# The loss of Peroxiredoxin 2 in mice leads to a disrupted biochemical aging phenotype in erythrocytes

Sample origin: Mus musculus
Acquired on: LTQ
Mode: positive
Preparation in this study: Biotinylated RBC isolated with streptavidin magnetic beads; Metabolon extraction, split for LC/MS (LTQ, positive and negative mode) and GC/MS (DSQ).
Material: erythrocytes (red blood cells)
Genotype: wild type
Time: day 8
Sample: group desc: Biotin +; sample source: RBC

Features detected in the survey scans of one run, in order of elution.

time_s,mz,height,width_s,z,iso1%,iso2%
342,698.4,4.2e4,2,-,-,-
342,767.3,3.9e4,6,-,-,-
342,378.3,3.3e4,12,-,-,-
342,914.2,3.2e4,8,1,77,-
342,326.5,3.1e4,3,-,-,-
342,670.7,2.9e4,7,-,-,-
342,228.2,2.6e4,3,-,-,-
342,374.2,2.6e4,7,-,-,-
342,569.4,2.5e4,5,-,-,-
342,928.4,2.5e4,3,-,-,-
342,745.6,2.4e4,4,-,-,-
342,227.1,2.4e4,10,-,-,-
342,882.8,2.3e4,5,-,-,-
342,231.1,2.3e4,4,-,-,-
342,717.9,2.2e4,5,-,-,-
342,343.5,2.2e4,4,-,-,-
342,870.6,1.9e4,4,-,-,-
342,247.2,1.8e4,4,-,-,-
342,294.2,1.7e4,5,-,-,-
342,836.3,6.7e4,3,-,-,-
342,768.6,5.8e4,6,-,-,-
342,676.4,4.8e4,2,-,-,-
342,563.4,4.6e4,2,-,-,-
342,487.5,3.5e4,3,-,-,-
342,189.1,3.2e4,19,-,-,-
342,744.6,3.0e4,4,-,-,-
342,678.4,3.0e4,4,-,-,-
342,564.4,2.9e4,2,-,-,-
342,565.5,2.3e4,2,-,-,-
342,517.3,2.3e4,2,-,-,-
342,926.5,2.1e4,5,-,-,-
342,884.8,2.1e4,3,-,-,-
342,370.1,1.6e4,5,-,-,-
342,630.5,1.3e4,4,-,-,-
343,346.1,6.5e4,4,-,-,-
343,732.5,5.7e4,5,1,53,-
343,772.6,5.5e4,6,1,75,-
343,482.1,5.4e4,3,-,-,-
343,862.7,3.6e4,4,-,-,-
343,644.6,3.5e4,2,-,-,-
343,686.6,3.3e4,7,-,-,-
343,863.5,3.2e4,2,-,-,-
343,532.5,3.0e4,5,-,-,-
343,911.7,2.4e4,6,-,-,-
343,693.5,2.1e4,5,-,-,-
343,906.4,1.7e4,4,-,-,-
343,556.2,1.4e4,2,-,-,-
343,832.5,6.6e4,4,-,-,-
343,769.6,4.9e4,6,-,-,-
343,716.1,4.4e4,5,-,-,-
343,512.1,4.3e4,3,-,-,-
343,721.6,4.1e4,8,-,-,-
343,722.7,4.1e4,4,-,-,-
343,685.5,4.0e4,7,-,-,-
343,766.3,3.6e4,4,-,-,-
343,490.2,3.5e4,4,1,48,-
343,867.7,3.3e4,2,-,-,-
343,779.5,3.1e4,2,-,-,-
343,322.3,2.7e4,14,-,-,-
343,724.3,2.7e4,3,-,-,-
343,690.3,2.1e4,4,-,-,-
343,506.1,2.1e4,4,-,-,-
343,561.4,1.8e4,4,-,-,-
343,509.5,1.7e4,8,-,-,-
343,604.2,1.7e4,4,-,-,-
343,531.5,1.5e4,5,-,-,-
343,854.5,7.8e4,5,1,74,-
343,408.3,6.3e4,7,-,-,-
343,751.5,5.4e4,3,-,-,-
343,409.5,4.5e4,3,-,-,-
343,728.4,4.5e4,6,-,-,-
343,672.6,3.3e4,4,-,-,-
343,671.7,3.3e4,5,-,-,-
343,867.0,2.8e4,5,-,-,-
343,677.4,2.5e4,3,-,-,-
343,295.3,2.5e4,15,-,-,-
343,603.5,2.1e4,2,-,-,-
343,739.7,1.8e4,2,-,-,-
343,883.9,1.7e4,2,-,-,-
343,937.3,1.7e4,3,-,-,-
343,600.4,1.6e4,14,-,-,-
344,823.6,8.2e4,3,-,-,-
344,802.6,7.9e4,2,1,37,-
344,801.6,7.8e4,2,-,-,-
344,431.3,7.0e4,2,-,-,-
344,809.8,5.5e4,5,-,-,-
344,416.1,4.1e4,5,-,-,-
344,449.4,4.0e4,5,-,-,-
344,429.3,3.4e4,3,-,-,-
344,858.6,3.3e4,5,-,-,-
344,881.7,3.3e4,4,-,-,-
344,866.6,3.1e4,4,-,-,-
344,757.5,2.6e4,7,-,-,-
344,927.9,2.6e4,2,-,-,-
344,865.6,2.5e4,8,-,-,-
344,857.6,2.5e4,4,-,-,-
344,584.5,2.1e4,2,-,-,-
344,444.2,1.8e4,5,-,-,-
344,633.4,1.8e4,3,-,-,-
344,720.4,1.8e4,3,-,-,-
344,384.3,6.7e4,5,-,-,-
344,789.6,4.4e4,5,-,-,-
344,540.4,4.1e4,3,-,-,-
344,799.6,4.0e4,3,-,-,-
344,481.5,3.0e4,3,-,-,-
344,702.5,2.4e4,3,-,-,-
344,588.7,2.3e4,4,-,-,-
344,894.8,2.1e4,3,-,-,-
344,907.9,1.9e4,7,-,-,-
344,730.4,1.9e4,5,-,-,-
344,342.8,1.7e4,3,-,-,-
344,134.2,1.6e4,5,-,-,-
345,589.8,7.0e4,2,-,-,-
345,415.3,3.2e4,4,-,-,-
345,269.2,2.3e4,5,-,-,-
345,504.3,2.3e4,8,-,-,-
345,687.6,2.1e4,7,-,-,-
345,591.4,2.0e4,12,-,-,-
345,225.1,1.8e4,5,-,-,-
345,658.6,1.8e4,3,-,-,-
345,505.3,1.8e4,7,-,-,-
345,912.1,1.5e4,4,-,-,-
345,368.3,5.5e4,4,-,-,-
345,496.2,5.3e4,3,-,-,-
345,501.5,3.8e4,8,-,-,-
345,743.6,3.2e4,6,-,-,-
345,718.5,2.5e4,2,-,-,-
345,887.5,2.2e4,5,-,-,-
345,680.6,2.1e4,4,-,-,-
345,694.5,2.1e4,3,-,-,-
345,891.9,2.0e4,5,-,-,-
345,736.4,1.6e4,3,-,-,-
345,413.3,8.0e4,10,-,-,-
345,780.4,6.7e4,6,-,-,-
345,204.2,6.0e4,33,-,-,-
345,367.3,5.0e4,10,-,-,-
345,434.3,4.7e4,13,-,-,-
345,831.6,4.6e4,3,-,-,-
345,848.6,4.5e4,7,-,-,-
345,452.2,3.4e4,3,-,-,-
345,502.6,3.3e4,3,-,-,-
345,738.6,3.3e4,9,-,-,-
345,695.7,2.9e4,6,-,-,-
345,761.7,2.7e4,4,-,-,-
345,688.6,2.7e4,3,-,-,-
345,366.0,2.5e4,10,-,-,-
345,542.4,2.4e4,9,-,-,-
345,739.2,2.1e4,4,-,-,-
345,254.2,2.1e4,7,-,-,-
345,701.7,2.0e4,7,-,-,-
345,656.4,1.6e4,2,-,-,-
345,340.4,1.6e4,3,-,-,-
345,448.3,1.5e4,3,-,-,-
345,262.2,1.5e4,3,-,-,-
345,906.9,1.3e4,5,-,-,-
346,167.0,8.6e4,48,-,-,-
346,420.1,8.6e4,14,-,-,-
346,902.2,5.7e4,4,-,-,-
346,385.3,5.5e4,6,-,-,-
346,903.6,5.0e4,3,-,-,-
346,361.3,4.8e4,11,-,-,-
346,800.6,4.5e4,13,-,-,-
346,872.5,4.3e4,4,-,-,-
346,877.6,3.5e4,3,-,-,-
346,928.3,2.4e4,4,-,-,-
346,717.3,2.4e4,5,-,-,-
346,519.6,2.3e4,4,-,-,-
346,176.1,2.2e4,16,-,-,-
346,296.2,2.0e4,3,-,-,-
346,587.3,1.7e4,4,-,-,-
346,612.3,1.5e4,2,-,-,-
346,307.1,5.9e4,9,-,-,-
346,365.4,4.0e4,2,-,-,-
346,436.6,3.2e4,5,-,-,-
346,862.8,3.1e4,2,-,-,-
346,388.2,2.8e4,6,-,-,-
346,913.6,2.1e4,4,-,-,-
346,566.3,2.1e4,4,-,-,-
346,242.3,1.9e4,10,-,-,-
346,915.3,1.9e4,2,-,-,-
346,494.3,1.9e4,2,-,-,-
346,865.0,1.7e4,4,-,-,-
346,627.4,1.4e4,2,-,-,-
346,683.3,1.3e4,5,-,-,-
346,529.4,1.3e4,10,-,-,-
347,202.1,5.0e4,24,-,-,-
347,902.5,4.7e4,12,-,-,-
347,423.1,4.4e4,6,-,-,-
347,343.3,4.1e4,6,-,-,-
347,567.6,3.8e4,2,-,-,-
347,565.7,3.4e4,3,-,-,-
347,364.2,3.4e4,2,-,-,-
347,349.3,3.0e4,5,-,-,-
347,719.7,2.6e4,10,-,-,-
347,585.4,2.2e4,4,-,-,-
347,272.3,2.1e4,7,-,-,-
347,738.0,2.0e4,5,-,-,-
347,326.3,2.0e4,7,-,-,-
347,478.9,1.9e4,4,-,-,-
347,227.3,1.8e4,3,-,-,-
